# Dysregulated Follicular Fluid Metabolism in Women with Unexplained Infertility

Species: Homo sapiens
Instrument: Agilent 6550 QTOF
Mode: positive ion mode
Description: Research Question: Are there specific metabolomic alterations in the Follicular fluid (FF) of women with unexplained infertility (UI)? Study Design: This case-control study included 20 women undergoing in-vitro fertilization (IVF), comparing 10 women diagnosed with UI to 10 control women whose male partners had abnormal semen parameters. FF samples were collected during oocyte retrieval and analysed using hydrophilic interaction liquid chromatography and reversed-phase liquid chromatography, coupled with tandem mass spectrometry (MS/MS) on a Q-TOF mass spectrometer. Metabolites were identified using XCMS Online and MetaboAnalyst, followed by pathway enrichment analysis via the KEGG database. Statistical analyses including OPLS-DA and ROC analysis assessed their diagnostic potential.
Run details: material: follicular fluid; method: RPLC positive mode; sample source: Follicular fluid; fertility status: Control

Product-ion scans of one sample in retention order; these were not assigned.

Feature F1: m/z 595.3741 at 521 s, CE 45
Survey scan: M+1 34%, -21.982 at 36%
mz 104.106 relInt 8
mz 111.042 relInt 6
mz 112.047 relInt 3
mz 142.057 relInt 12
mz 146.976 relInt 3
mz 155.064 relInt 10
mz 170.087 relInt 5
mz 199.090 relInt 3
mz 230.110 relInt 6
mz 243.121 relInt 3
mz 271.143 relInt 3
mz 282.983 relInt 3
mz 319.186 relInt 3
mz 469.236 relInt 4
mz 509.260 relInt 10
mz 510.268 relInt 4
mz 523.280 relInt 5
mz 595.374 relInt 100

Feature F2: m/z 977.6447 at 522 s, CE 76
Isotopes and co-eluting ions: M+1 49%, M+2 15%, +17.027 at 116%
mz 104.104 relInt 60
mz 105.109 relInt 3
mz 119.067 relInt 5
mz 124.997 relInt 15
mz 163.012 relInt 4
mz 163.075 relInt 6
mz 166.055 relInt 4
mz 184.035 relInt 4
mz 184.071 relInt 100
mz 185.074 relInt 19
mz 973.606 relInt 3

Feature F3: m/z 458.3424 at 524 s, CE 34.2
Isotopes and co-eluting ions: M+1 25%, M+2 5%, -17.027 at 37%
mz 105.067 relInt 11
mz 118.069 relInt 4
mz 121.062 relInt 100
mz 121.099 relInt 4
mz 122.068 relInt 4
mz 133.084 relInt 28
mz 147.073 relInt 10
mz 155.116 relInt 8
mz 165.084 relInt 7
mz 166.098 relInt 7
mz 203.177 relInt 4
mz 209.109 relInt 5
mz 209.132 relInt 4
mz 229.189 relInt 7
mz 247.198 relInt 24
mz 247.220 relInt 8
mz 291.228 relInt 6
mz 399.174 relInt 4

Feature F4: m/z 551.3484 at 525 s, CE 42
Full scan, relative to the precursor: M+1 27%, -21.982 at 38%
mz 104.107 relInt 4
mz 105.067 relInt 4
mz 111.042 relInt 6
mz 112.047 relInt 3
mz 125.056 relInt 4
mz 128.046 relInt 2
mz 149.080 relInt 2
mz 170.091 relInt 2
mz 183.096 relInt 4
mz 184.103 relInt 3
mz 186.083 relInt 6
mz 199.093 relInt 8
mz 215.087 relInt 2
mz 287.141 relInt 4
mz 425.219 relInt 2
mz 465.238 relInt 10
mz 479.256 relInt 3
mz 551.348 relInt 100

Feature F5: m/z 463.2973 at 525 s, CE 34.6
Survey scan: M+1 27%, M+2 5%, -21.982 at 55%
mz 111.040 relInt 19
mz 112.048 relInt 5
mz 122.064 relInt 4
mz 127.035 relInt 4
mz 127.110 relInt 6
mz 140.039 relInt 9
mz 142.057 relInt 5
mz 146.976 relInt 5
mz 156.072 relInt 5
mz 167.093 relInt 8
mz 177.975 relInt 5
mz 210.121 relInt 4
mz 243.117 relInt 6
mz 256.125 relInt 4
mz 285.178 relInt 6
mz 337.155 relInt 12
mz 377.186 relInt 21
mz 463.295 relInt 100

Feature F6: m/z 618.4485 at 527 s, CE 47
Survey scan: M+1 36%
mz 117.019 relInt 47
mz 119.086 relInt 35
mz 121.062 relInt 100
mz 121.097 relInt 24
mz 131.162 relInt 37
mz 133.084 relInt 90
mz 134.088 relInt 15
mz 135.109 relInt 37
mz 147.080 relInt 27
mz 163.106 relInt 58
mz 175.009 relInt 26
mz 209.113 relInt 36
mz 222.163 relInt 24
mz 227.195 relInt 43
mz 228.199 relInt 34
mz 261.216 relInt 26
mz 393.278 relInt 18
mz 410.279 relInt 49

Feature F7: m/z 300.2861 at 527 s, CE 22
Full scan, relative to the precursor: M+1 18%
mz 102.087 relInt 7
mz 105.071 relInt 10
mz 109.100 relInt 10
mz 112.990 relInt 7
mz 170.146 relInt 5
mz 174.135 relInt 4
mz 176.112 relInt 6
mz 184.163 relInt 5
mz 187.031 relInt 7
mz 188.161 relInt 100
mz 189.166 relInt 9
mz 254.117 relInt 3
mz 254.281 relInt 6
mz 283.265 relInt 9
mz 298.717 relInt 4
mz 300.285 relInt 73

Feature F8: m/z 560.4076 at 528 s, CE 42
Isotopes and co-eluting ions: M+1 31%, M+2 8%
mz 103.072 relInt 36
mz 104.103 relInt 28
mz 107.083 relInt 22
mz 108.944 relInt 36
mz 109.020 relInt 16
mz 121.063 relInt 100
mz 131.067 relInt 20
mz 133.084 relInt 31
mz 135.079 relInt 29
mz 137.055 relInt 17
mz 159.040 relInt 17
mz 165.087 relInt 43
mz 177.116 relInt 20
mz 184.071 relInt 19
mz 203.173 relInt 26
mz 211.026 relInt 15
mz 247.202 relInt 29
mz 292.233 relInt 17

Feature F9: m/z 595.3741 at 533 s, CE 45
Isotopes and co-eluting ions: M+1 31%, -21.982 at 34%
mz 111.040 relInt 5
mz 140.076 relInt 3
mz 141.048 relInt 2
mz 142.056 relInt 4
mz 155.064 relInt 4
mz 156.067 relInt 2
mz 184.104 relInt 3
mz 186.082 relInt 2
mz 199.091 relInt 3
mz 243.119 relInt 3
mz 271.144 relInt 3
mz 287.141 relInt 2
mz 303.140 relInt 4
mz 331.167 relInt 4
mz 391.185 relInt 2
mz 509.263 relInt 18
mz 593.355 relInt 2
mz 595.372 relInt 100

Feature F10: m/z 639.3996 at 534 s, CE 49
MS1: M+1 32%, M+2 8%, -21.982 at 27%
mz 110.033 relInt 3
mz 111.041 relInt 4
mz 140.079 relInt 3
mz 156.077 relInt 2
mz 165.087 relInt 3
mz 170.088 relInt 4
mz 199.092 relInt 2
mz 230.111 relInt 2
mz 243.124 relInt 2
mz 257.129 relInt 2
mz 287.141 relInt 3
mz 303.137 relInt 2
mz 347.161 relInt 3
mz 375.186 relInt 6
mz 391.188 relInt 4
mz 514.167 relInt 2
mz 553.291 relInt 11
mz 639.398 relInt 100

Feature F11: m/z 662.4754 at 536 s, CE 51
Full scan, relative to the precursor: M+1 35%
mz 109.096 relInt 71
mz 121.064 relInt 52
mz 121.100 relInt 33
mz 133.081 relInt 83
mz 135.113 relInt 72
mz 143.063 relInt 9
mz 163.075 relInt 49
mz 163.102 relInt 54
mz 227.200 relInt 20
mz 228.202 relInt 100
mz 229.199 relInt 36
mz 233.181 relInt 86
mz 247.199 relInt 35
mz 260.170 relInt 29
mz 281.970 relInt 32
mz 559.341 relInt 29

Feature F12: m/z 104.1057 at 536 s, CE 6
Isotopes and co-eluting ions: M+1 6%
mz 104.106 relInt 100
mz 104.209 relInt 1

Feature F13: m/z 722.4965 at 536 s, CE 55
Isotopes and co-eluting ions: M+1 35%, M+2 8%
mz 102.089 relInt 32
mz 121.061 relInt 60
mz 133.084 relInt 79
mz 133.116 relInt 6
mz 139.109 relInt 14
mz 147.077 relInt 45
mz 149.129 relInt 23
mz 163.108 relInt 28
mz 191.101 relInt 31
mz 191.140 relInt 32
mz 191.175 relInt 34
mz 229.189 relInt 21
mz 247.203 relInt 100
mz 261.217 relInt 17
mz 357.137 relInt 12

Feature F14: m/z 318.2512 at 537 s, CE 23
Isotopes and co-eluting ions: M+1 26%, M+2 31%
mz 104.105 relInt 28
mz 109.063 relInt 10
mz 120.952 relInt 12
mz 121.098 relInt 15
mz 123.113 relInt 8
mz 132.027 relInt 18
mz 149.129 relInt 7
mz 162.943 relInt 11
mz 166.059 relInt 7
mz 184.073 relInt 21
mz 201.123 relInt 6
mz 206.128 relInt 100
mz 207.146 relInt 7
mz 208.123 relInt 15
mz 218.024 relInt 5
mz 221.001 relInt 10
mz 256.258 relInt 6
mz 318.250 relInt 55

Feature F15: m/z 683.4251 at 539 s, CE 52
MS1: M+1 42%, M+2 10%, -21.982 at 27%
mz 105.067 relInt 4
mz 111.040 relInt 2
mz 112.050 relInt 3
mz 121.061 relInt 3
mz 142.057 relInt 4
mz 155.068 relInt 2
mz 170.073 relInt 2
mz 171.054 relInt 4
mz 186.088 relInt 6
mz 200.096 relInt 3
mz 230.106 relInt 6
mz 244.122 relInt 4
mz 315.171 relInt 2
mz 331.165 relInt 4
mz 375.192 relInt 3
mz 419.216 relInt 3
mz 597.317 relInt 13
mz 683.425 relInt 100

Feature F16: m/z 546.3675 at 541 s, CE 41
mz 104.106 relInt 78
mz 105.109 relInt 2
mz 121.064 relInt 2
mz 124.998 relInt 26
mz 133.084 relInt 2
mz 133.097 relInt 3
mz 146.978 relInt 2
mz 166.061 relInt 7
mz 184.071 relInt 100
mz 185.074 relInt 2
mz 247.201 relInt 4

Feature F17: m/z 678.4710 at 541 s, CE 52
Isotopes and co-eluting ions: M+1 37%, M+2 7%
mz 117.087 relInt 10
mz 119.049 relInt 37
mz 121.062 relInt 24
mz 131.083 relInt 14
mz 132.093 relInt 30
mz 133.084 relInt 100
mz 135.076 relInt 14
mz 135.113 relInt 21
mz 137.091 relInt 10
mz 147.078 relInt 50
mz 149.092 relInt 35
mz 160.119 relInt 8
mz 163.106 relInt 23
mz 165.078 relInt 11
mz 176.117 relInt 11
mz 186.084 relInt 12
mz 247.199 relInt 53
mz 291.225 relInt 7

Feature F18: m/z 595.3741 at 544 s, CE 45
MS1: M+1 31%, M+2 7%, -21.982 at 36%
mz 106.947 relInt 10
mz 111.037 relInt 5
mz 121.062 relInt 4
mz 139.072 relInt 2
mz 140.076 relInt 5
mz 142.056 relInt 6
mz 156.073 relInt 6
mz 166.064 relInt 3
mz 170.089 relInt 4
mz 184.073 relInt 4
mz 184.104 relInt 4
mz 226.246 relInt 2
mz 230.108 relInt 4
mz 243.115 relInt 7
mz 331.167 relInt 7
mz 347.168 relInt 4
mz 509.270 relInt 4
mz 595.374 relInt 100

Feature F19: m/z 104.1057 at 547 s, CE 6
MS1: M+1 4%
mz 104.025 relInt 2
mz 104.106 relInt 100
mz 104.141 relInt 1
mz 104.195 relInt 4
mz 104.519 relInt 1

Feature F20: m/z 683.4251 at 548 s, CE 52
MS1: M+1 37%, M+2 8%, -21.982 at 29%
mz 111.040 relInt 4
mz 120.086 relInt 3
mz 121.062 relInt 3
mz 126.064 relInt 3
mz 135.073 relInt 4
mz 142.057 relInt 5
mz 148.076 relInt 4
mz 155.067 relInt 7
mz 156.072 relInt 4
mz 170.091 relInt 3
mz 171.056 relInt 4
mz 200.098 relInt 5
mz 230.113 relInt 7
mz 243.118 relInt 5
mz 244.140 relInt 3
mz 597.310 relInt 23
mz 611.328 relInt 3
mz 683.423 relInt 100

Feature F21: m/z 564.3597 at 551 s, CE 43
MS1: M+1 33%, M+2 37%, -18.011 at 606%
mz 106.947 relInt 100
mz 107.024 relInt 42
mz 107.046 relInt 5
mz 118.076 relInt 3
mz 119.044 relInt 3
mz 121.063 relInt 46
mz 121.098 relInt 6
mz 135.078 relInt 10
mz 135.115 relInt 6
mz 145.095 relInt 3
mz 147.078 relInt 9
mz 149.094 relInt 5
mz 150.971 relInt 5
mz 151.049 relInt 15
mz 163.108 relInt 3
mz 165.088 relInt 17
mz 247.202 relInt 13
mz 562.403 relInt 3

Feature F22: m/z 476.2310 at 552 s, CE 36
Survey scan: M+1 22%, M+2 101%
mz 106.947 relInt 100
mz 107.004 relInt 3
mz 107.025 relInt 9
mz 107.085 relInt 5
mz 111.077 relInt 3
mz 120.963 relInt 3
mz 121.063 relInt 42
mz 122.067 relInt 3
mz 122.101 relInt 2
mz 132.053 relInt 3
mz 133.085 relInt 3
mz 135.080 relInt 2
mz 135.112 relInt 2
mz 147.076 relInt 7
mz 165.087 relInt 10
mz 195.003 relInt 2
mz 247.202 relInt 10
mz 303.210 relInt 5

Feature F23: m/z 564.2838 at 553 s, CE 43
mz 103.051 relInt 4
mz 106.947 relInt 100
mz 107.024 relInt 21
mz 118.073 relInt 2
mz 119.084 relInt 5
mz 121.063 relInt 27
mz 123.079 relInt 3
mz 133.084 relInt 4
mz 135.080 relInt 3
mz 135.113 relInt 3
mz 147.079 relInt 11
mz 149.093 relInt 7
mz 150.972 relInt 8
mz 151.049 relInt 7
mz 163.112 relInt 7
mz 165.088 relInt 10
mz 247.202 relInt 16
mz 291.233 relInt 3

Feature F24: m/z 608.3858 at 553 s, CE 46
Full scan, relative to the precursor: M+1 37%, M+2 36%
mz 105.069 relInt 7
mz 106.947 relInt 100
mz 107.024 relInt 54
mz 107.087 relInt 7
mz 117.066 relInt 8
mz 119.046 relInt 7
mz 119.083 relInt 11
mz 121.063 relInt 45
mz 135.076 relInt 12
mz 147.078 relInt 9
mz 149.092 relInt 9
mz 150.972 relInt 11
mz 151.049 relInt 9
mz 174.090 relInt 8
mz 191.144 relInt 9
mz 195.071 relInt 7
mz 247.202 relInt 36
mz 339.054 relInt 7

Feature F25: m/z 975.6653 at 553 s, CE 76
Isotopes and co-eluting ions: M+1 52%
mz 104.106 relInt 93
mz 146.976 relInt 55
mz 150.130 relInt 17
mz 184.067 relInt 100
mz 258.107 relInt 15
mz 499.160 relInt 43
mz 972.639 relInt 45

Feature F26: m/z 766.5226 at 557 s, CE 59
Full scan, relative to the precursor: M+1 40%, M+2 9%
mz 104.104 relInt 64
mz 107.083 relInt 69
mz 118.077 relInt 26
mz 121.063 relInt 100
mz 123.071 relInt 27
mz 123.115 relInt 33
mz 135.076 relInt 52
mz 135.112 relInt 40
mz 147.060 relInt 28
mz 162.946 relInt 37
mz 191.068 relInt 44
mz 191.139 relInt 61
mz 260.918 relInt 46
mz 261.216 relInt 40
mz 265.199 relInt 27
mz 291.229 relInt 45
mz 317.953 relInt 36
mz 331.166 relInt 29

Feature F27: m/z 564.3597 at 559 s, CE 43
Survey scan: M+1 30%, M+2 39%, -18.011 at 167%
mz 103.053 relInt 3
mz 105.067 relInt 3
mz 106.947 relInt 100
mz 107.023 relInt 24
mz 119.047 relInt 2
mz 119.083 relInt 5
mz 121.063 relInt 49
mz 132.099 relInt 2
mz 133.099 relInt 2
mz 135.079 relInt 4
mz 147.079 relInt 8
mz 149.093 relInt 5
mz 149.129 relInt 3
mz 150.973 relInt 7
mz 151.058 relInt 5
mz 165.088 relInt 4
mz 193.152 relInt 2
mz 247.203 relInt 14

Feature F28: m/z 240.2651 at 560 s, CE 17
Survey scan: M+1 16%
mz 121.864 relInt 2
mz 130.163 relInt 4
mz 132.045 relInt 1
mz 137.115 relInt 4
mz 139.147 relInt 2
mz 166.060 relInt 2
mz 195.113 relInt 2
mz 197.142 relInt 2
mz 240.264 relInt 100

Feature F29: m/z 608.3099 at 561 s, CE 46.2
mz 106.948 relInt 100
mz 107.024 relInt 30
mz 107.047 relInt 4
mz 107.080 relInt 3
mz 111.082 relInt 3
mz 119.085 relInt 4
mz 121.063 relInt 41
mz 143.080 relInt 3
mz 147.078 relInt 10
mz 149.094 relInt 4
mz 150.972 relInt 3
mz 151.050 relInt 7
mz 165.090 relInt 11
mz 173.093 relInt 3
mz 209.113 relInt 3
mz 247.202 relInt 20
mz 247.229 relInt 3
mz 291.227 relInt 4

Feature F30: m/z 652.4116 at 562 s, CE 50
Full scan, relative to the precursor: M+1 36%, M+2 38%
mz 106.947 relInt 100
mz 107.024 relInt 29
mz 121.063 relInt 16
mz 122.065 relInt 3
mz 135.076 relInt 9
mz 135.114 relInt 7
mz 147.078 relInt 24
mz 149.092 relInt 5
mz 150.973 relInt 11
mz 151.049 relInt 6
mz 163.110 relInt 6
mz 165.087 relInt 5
mz 177.124 relInt 7
mz 184.071 relInt 3
mz 195.073 relInt 4
mz 247.203 relInt 20
mz 291.227 relInt 7
mz 389.327 relInt 3

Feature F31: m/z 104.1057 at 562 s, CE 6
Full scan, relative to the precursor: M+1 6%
mz 103.053 relInt 4
mz 103.092 relInt 7
mz 104.105 relInt 100

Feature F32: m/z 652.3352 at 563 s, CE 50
mz 106.948 relInt 100
mz 107.024 relInt 35
mz 107.048 relInt 3
mz 107.083 relInt 4
mz 118.076 relInt 4
mz 121.065 relInt 13
mz 135.077 relInt 6
mz 147.079 relInt 17
mz 147.114 relInt 3
mz 149.094 relInt 8
mz 150.972 relInt 7
mz 151.050 relInt 14
mz 163.108 relInt 8
mz 165.089 relInt 4
mz 177.125 relInt 3
mz 247.201 relInt 9
mz 261.217 relInt 3
mz 291.225 relInt 3

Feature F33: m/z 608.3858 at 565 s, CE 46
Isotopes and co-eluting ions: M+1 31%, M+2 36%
mz 105.066 relInt 5
mz 106.947 relInt 100
mz 107.024 relInt 29
mz 121.064 relInt 44
mz 121.097 relInt 5
mz 133.084 relInt 5
mz 135.077 relInt 5
mz 147.078 relInt 4
mz 148.059 relInt 4
mz 149.095 relInt 6
mz 150.972 relInt 12
mz 151.049 relInt 8
mz 163.111 relInt 4
mz 174.086 relInt 5
mz 177.121 relInt 5
mz 193.125 relInt 4
mz 247.201 relInt 22
mz 291.227 relInt 6

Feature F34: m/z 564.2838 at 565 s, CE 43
mz 106.947 relInt 100
mz 107.024 relInt 21
mz 107.044 relInt 3
mz 107.950 relInt 3
mz 121.063 relInt 40
mz 121.097 relInt 3
mz 131.083 relInt 3
mz 135.079 relInt 6
mz 147.076 relInt 6
mz 149.092 relInt 4
mz 150.975 relInt 8
mz 151.052 relInt 3
mz 163.107 relInt 5
mz 165.087 relInt 5
mz 209.114 relInt 3
mz 247.202 relInt 12
mz 291.240 relInt 3
mz 368.798 relInt 2

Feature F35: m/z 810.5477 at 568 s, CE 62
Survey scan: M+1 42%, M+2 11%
mz 104.106 relInt 96
mz 107.083 relInt 19
mz 118.028 relInt 100
mz 121.062 relInt 58
mz 121.074 relInt 16
mz 124.996 relInt 20
mz 131.064 relInt 17
mz 133.087 relInt 26
mz 142.098 relInt 51
mz 147.077 relInt 87
mz 247.203 relInt 92
mz 309.159 relInt 44
mz 311.146 relInt 13
mz 613.306 relInt 37
mz 688.423 relInt 14

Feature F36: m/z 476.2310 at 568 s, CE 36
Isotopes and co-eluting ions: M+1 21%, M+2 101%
mz 103.053 relInt 7
mz 106.947 relInt 100
mz 107.023 relInt 27
mz 107.047 relInt 7
mz 107.951 relInt 10
mz 113.094 relInt 5
mz 118.073 relInt 6
mz 121.062 relInt 80
mz 124.995 relInt 5
mz 137.067 relInt 8
mz 143.088 relInt 4
mz 147.079 relInt 10
mz 150.973 relInt 11
mz 165.088 relInt 32
mz 181.017 relInt 4
mz 228.225 relInt 4
mz 247.202 relInt 7
mz 359.002 relInt 7

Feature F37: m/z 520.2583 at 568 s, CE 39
mz 104.106 relInt 100
mz 105.108 relInt 4
mz 106.947 relInt 26
mz 107.023 relInt 3
mz 121.064 relInt 13
mz 124.998 relInt 13
mz 146.982 relInt 7
mz 147.079 relInt 3
mz 150.973 relInt 4
mz 165.089 relInt 3
mz 166.060 relInt 3
mz 184.071 relInt 91
mz 247.202 relInt 3
mz 313.270 relInt 6
mz 459.240 relInt 8

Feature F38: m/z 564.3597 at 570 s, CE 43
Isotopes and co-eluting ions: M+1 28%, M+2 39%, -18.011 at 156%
mz 104.105 relInt 2
mz 106.947 relInt 100
mz 107.024 relInt 18
mz 108.026 relInt 2
mz 121.063 relInt 37
mz 122.065 relInt 7
mz 135.078 relInt 7
mz 147.078 relInt 6
mz 149.091 relInt 4
mz 150.971 relInt 7
mz 151.049 relInt 5
mz 151.061 relInt 4
mz 163.107 relInt 2
mz 165.089 relInt 8
mz 166.060 relInt 3
mz 191.141 relInt 2
mz 247.202 relInt 12

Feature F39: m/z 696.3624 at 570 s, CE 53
mz 105.068 relInt 5
mz 106.947 relInt 100
mz 107.024 relInt 39
mz 119.082 relInt 3
mz 121.063 relInt 27
mz 135.078 relInt 3
mz 139.087 relInt 3
mz 147.078 relInt 6
mz 149.095 relInt 5
mz 150.975 relInt 10
mz 151.049 relInt 9
mz 159.115 relInt 4
mz 163.161 relInt 7
mz 165.087 relInt 4
mz 177.124 relInt 5
mz 210.986 relInt 3
mz 247.200 relInt 16
mz 384.320 relInt 3

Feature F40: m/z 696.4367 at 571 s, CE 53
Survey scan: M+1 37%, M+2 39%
mz 106.947 relInt 100
mz 107.024 relInt 17
mz 107.047 relInt 5
mz 113.020 relInt 3
mz 118.078 relInt 7
mz 120.993 relInt 3
mz 121.062 relInt 24
mz 133.083 relInt 4
mz 135.077 relInt 7
mz 147.074 relInt 4
mz 151.048 relInt 5
mz 151.143 relInt 4
mz 163.071 relInt 4
mz 163.108 relInt 5
mz 177.124 relInt 4
mz 240.174 relInt 4
mz 247.202 relInt 6
mz 291.228 relInt 3

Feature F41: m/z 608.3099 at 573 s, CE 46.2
mz 104.109 relInt 4
mz 106.947 relInt 100
mz 107.024 relInt 22
mz 111.117 relInt 4
mz 121.063 relInt 44
mz 133.096 relInt 4
mz 135.080 relInt 6
mz 147.080 relInt 4
mz 149.092 relInt 5
mz 150.972 relInt 10
mz 151.048 relInt 9
mz 163.110 relInt 5
mz 165.088 relInt 6
mz 177.125 relInt 5
mz 194.998 relInt 4
mz 195.060 relInt 4
mz 209.113 relInt 4
mz 247.201 relInt 21

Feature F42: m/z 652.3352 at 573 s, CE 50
mz 105.070 relInt 5
mz 106.948 relInt 100
mz 107.024 relInt 35
mz 107.083 relInt 4
mz 121.039 relInt 3
mz 121.063 relInt 16
mz 131.082 relInt 5
mz 135.078 relInt 4
mz 135.113 relInt 3
mz 147.079 relInt 8
mz 149.095 relInt 4
mz 150.971 relInt 4
mz 151.050 relInt 6
mz 154.082 relInt 4
mz 159.113 relInt 4
mz 163.111 relInt 3
mz 165.088 relInt 4
mz 247.202 relInt 15

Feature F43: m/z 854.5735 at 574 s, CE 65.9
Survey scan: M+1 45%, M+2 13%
mz 104.109 relInt 36
mz 119.047 relInt 61
mz 119.078 relInt 85
mz 121.066 relInt 100
mz 159.113 relInt 47
mz 173.043 relInt 93
mz 247.201 relInt 89
mz 319.159 relInt 40
mz 613.539 relInt 28
mz 665.405 relInt 40

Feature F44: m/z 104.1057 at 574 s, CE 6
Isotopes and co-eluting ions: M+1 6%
mz 103.051 relInt 10
mz 104.049 relInt 5
mz 104.105 relInt 100

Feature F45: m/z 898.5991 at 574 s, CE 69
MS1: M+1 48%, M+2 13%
mz 102.089 relInt 20
mz 107.083 relInt 19
mz 131.067 relInt 41
mz 207.114 relInt 100
mz 216.042 relInt 15
mz 229.157 relInt 22
mz 275.230 relInt 22
mz 509.247 relInt 22
mz 634.268 relInt 19
mz 658.367 relInt 16
mz 896.570 relInt 7

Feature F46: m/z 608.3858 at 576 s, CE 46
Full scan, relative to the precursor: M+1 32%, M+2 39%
mz 105.067 relInt 5
mz 106.948 relInt 100
mz 107.023 relInt 24
mz 107.083 relInt 7
mz 121.063 relInt 33
mz 121.098 relInt 7
mz 123.067 relInt 4
mz 135.081 relInt 5
mz 146.979 relInt 4
mz 147.078 relInt 12
mz 150.972 relInt 4
mz 151.049 relInt 3
mz 162.942 relInt 6
mz 163.108 relInt 4
mz 165.089 relInt 3
mz 195.075 relInt 8
mz 247.203 relInt 6
mz 291.227 relInt 6

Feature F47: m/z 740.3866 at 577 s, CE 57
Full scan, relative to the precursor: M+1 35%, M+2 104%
mz 106.947 relInt 100
mz 107.025 relInt 6
mz 115.072 relInt 3
mz 118.073 relInt 5
mz 121.063 relInt 14
mz 133.087 relInt 4
mz 135.078 relInt 3
mz 144.061 relInt 5
mz 147.076 relInt 4
mz 149.092 relInt 5
mz 150.972 relInt 4
mz 151.049 relInt 3
mz 182.087 relInt 3
mz 194.996 relInt 4
mz 239.036 relInt 2
mz 247.199 relInt 15
mz 262.219 relInt 2
mz 738.492 relInt 3

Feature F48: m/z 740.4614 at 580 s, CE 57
mz 106.948 relInt 100
mz 107.025 relInt 10
mz 107.047 relInt 4
mz 119.048 relInt 6
mz 119.085 relInt 5
mz 121.065 relInt 9
mz 121.102 relInt 6
mz 135.079 relInt 4
mz 147.079 relInt 5
mz 149.094 relInt 2
mz 150.972 relInt 4
mz 150.984 relInt 5
mz 151.051 relInt 7
mz 161.094 relInt 3
mz 205.155 relInt 3
mz 247.202 relInt 7
mz 273.216 relInt 3
mz 309.110 relInt 3

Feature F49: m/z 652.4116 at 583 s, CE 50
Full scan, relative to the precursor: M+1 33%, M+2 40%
mz 106.947 relInt 100
mz 107.023 relInt 29
mz 108.944 relInt 5
mz 119.046 relInt 7
mz 119.084 relInt 5
mz 121.063 relInt 45
mz 133.084 relInt 5
mz 135.076 relInt 7
mz 135.112 relInt 6
mz 135.121 relInt 6
mz 149.095 relInt 6
mz 150.972 relInt 22
mz 151.049 relInt 9
mz 163.109 relInt 13
mz 165.087 relInt 5
mz 184.076 relInt 4
mz 207.106 relInt 6
mz 247.205 relInt 13

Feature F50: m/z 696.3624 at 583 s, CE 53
mz 106.948 relInt 100
mz 107.024 relInt 18
mz 119.047 relInt 5
mz 119.082 relInt 5
mz 121.063 relInt 24
mz 133.097 relInt 4
mz 135.088 relInt 4
mz 146.104 relInt 3
mz 147.114 relInt 6
mz 149.095 relInt 6
mz 150.972 relInt 5
mz 151.046 relInt 4
mz 163.120 relInt 4
mz 247.203 relInt 5
mz 273.215 relInt 4
mz 337.017 relInt 8
mz 338.021 relInt 4
mz 393.080 relInt 6

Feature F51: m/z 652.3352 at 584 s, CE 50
mz 105.067 relInt 3
mz 106.947 relInt 100
mz 107.023 relInt 38
mz 107.047 relInt 6
mz 111.121 relInt 5
mz 119.083 relInt 3
mz 121.062 relInt 17
mz 133.060 relInt 5
mz 135.077 relInt 15
mz 135.117 relInt 6
mz 147.078 relInt 6
mz 147.119 relInt 3
mz 149.130 relInt 6
mz 151.049 relInt 5
mz 163.109 relInt 3
mz 177.126 relInt 4
mz 247.151 relInt 4
mz 247.201 relInt 21

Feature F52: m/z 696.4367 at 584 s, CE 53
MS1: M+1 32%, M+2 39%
mz 106.948 relInt 100
mz 107.023 relInt 19
mz 107.081 relInt 4
mz 109.097 relInt 8
mz 117.072 relInt 5
mz 121.063 relInt 27
mz 121.101 relInt 4
mz 135.076 relInt 5
mz 147.084 relInt 5
mz 147.118 relInt 9
mz 149.094 relInt 4
mz 150.972 relInt 11
mz 151.049 relInt 5
mz 163.111 relInt 8
mz 236.158 relInt 5
mz 247.203 relInt 19
mz 291.230 relInt 5
mz 337.018 relInt 21

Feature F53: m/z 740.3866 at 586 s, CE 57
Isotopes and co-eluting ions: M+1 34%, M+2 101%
mz 105.067 relInt 6
mz 105.107 relInt 2
mz 106.948 relInt 100
mz 107.024 relInt 19
mz 107.034 relInt 9
mz 108.944 relInt 3
mz 118.076 relInt 3
mz 119.086 relInt 3
mz 121.063 relInt 18
mz 147.077 relInt 4
mz 149.095 relInt 7
mz 150.972 relInt 3
mz 151.050 relInt 10
mz 163.111 relInt 8
mz 165.090 relInt 3
mz 177.125 relInt 3
mz 177.139 relInt 3
mz 247.201 relInt 14

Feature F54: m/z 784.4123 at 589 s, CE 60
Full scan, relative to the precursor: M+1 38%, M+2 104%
mz 106.948 relInt 100
mz 107.022 relInt 14
mz 117.087 relInt 4
mz 119.083 relInt 15
mz 121.064 relInt 16
mz 124.995 relInt 8
mz 135.076 relInt 8
mz 150.972 relInt 5
mz 160.985 relInt 5
mz 184.070 relInt 5
mz 190.116 relInt 6
mz 193.046 relInt 6
mz 205.029 relInt 6
mz 216.121 relInt 5
mz 239.100 relInt 4
mz 244.945 relInt 4
mz 247.201 relInt 21
mz 322.234 relInt 5

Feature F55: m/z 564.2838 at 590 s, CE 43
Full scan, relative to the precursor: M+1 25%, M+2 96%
mz 104.106 relInt 34
mz 106.947 relInt 100
mz 107.024 relInt 13
mz 109.096 relInt 4
mz 114.055 relInt 4
mz 121.063 relInt 29
mz 135.081 relInt 5
mz 135.114 relInt 5
mz 139.015 relInt 5
mz 142.158 relInt 3
mz 147.076 relInt 4
mz 147.096 relInt 5
mz 151.050 relInt 3
mz 165.087 relInt 3
mz 166.063 relInt 9
mz 195.075 relInt 4
mz 242.277 relInt 4
mz 247.201 relInt 10

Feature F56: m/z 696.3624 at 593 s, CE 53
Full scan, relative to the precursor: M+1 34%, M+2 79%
mz 106.947 relInt 73
mz 107.026 relInt 9
mz 121.063 relInt 17
mz 141.070 relInt 11
mz 147.114 relInt 56
mz 161.130 relInt 7
mz 163.013 relInt 12
mz 227.042 relInt 12
mz 239.042 relInt 11
mz 247.201 relInt 12
mz 295.105 relInt 7
mz 337.018 relInt 100
mz 338.024 relInt 9
mz 393.081 relInt 78
mz 469.107 relInt 21
mz 525.173 relInt 36
mz 526.178 relInt 9
mz 581.233 relInt 23

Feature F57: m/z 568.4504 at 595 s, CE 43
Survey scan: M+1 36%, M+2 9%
mz 102.090 relInt 77
mz 103.036 relInt 5
mz 104.105 relInt 34
mz 107.081 relInt 6
mz 108.945 relInt 51
mz 109.021 relInt 10
mz 121.063 relInt 16
mz 123.114 relInt 48
mz 124.998 relInt 7
mz 128.105 relInt 5
mz 146.977 relInt 8
mz 152.970 relInt 12
mz 165.087 relInt 6
mz 177.121 relInt 5
mz 184.070 relInt 44
mz 311.290 relInt 100
mz 368.347 relInt 49
mz 394.361 relInt 4

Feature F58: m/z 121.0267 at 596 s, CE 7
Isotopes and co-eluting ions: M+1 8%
mz 121.026 relInt 100
mz 121.063 relInt 3
mz 121.104 relInt 1

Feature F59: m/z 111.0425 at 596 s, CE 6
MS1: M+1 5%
mz 110.062 relInt 3
mz 111.022 relInt 3
mz 111.043 relInt 100
mz 111.082 relInt 15
mz 111.102 relInt 1
mz 111.132 relInt 1

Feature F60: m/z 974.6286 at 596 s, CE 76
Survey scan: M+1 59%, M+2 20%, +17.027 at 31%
mz 104.107 relInt 9
mz 107.083 relInt 12
mz 133.104 relInt 13
mz 141.066 relInt 14
mz 147.114 relInt 33
mz 147.128 relInt 26
mz 153.071 relInt 10
mz 189.160 relInt 11
mz 228.042 relInt 9
mz 239.043 relInt 30
mz 337.018 relInt 100
mz 393.079 relInt 52
mz 469.109 relInt 18
mz 470.119 relInt 8
mz 525.175 relInt 41
mz 525.208 relInt 17
mz 581.234 relInt 44
mz 582.233 relInt 11
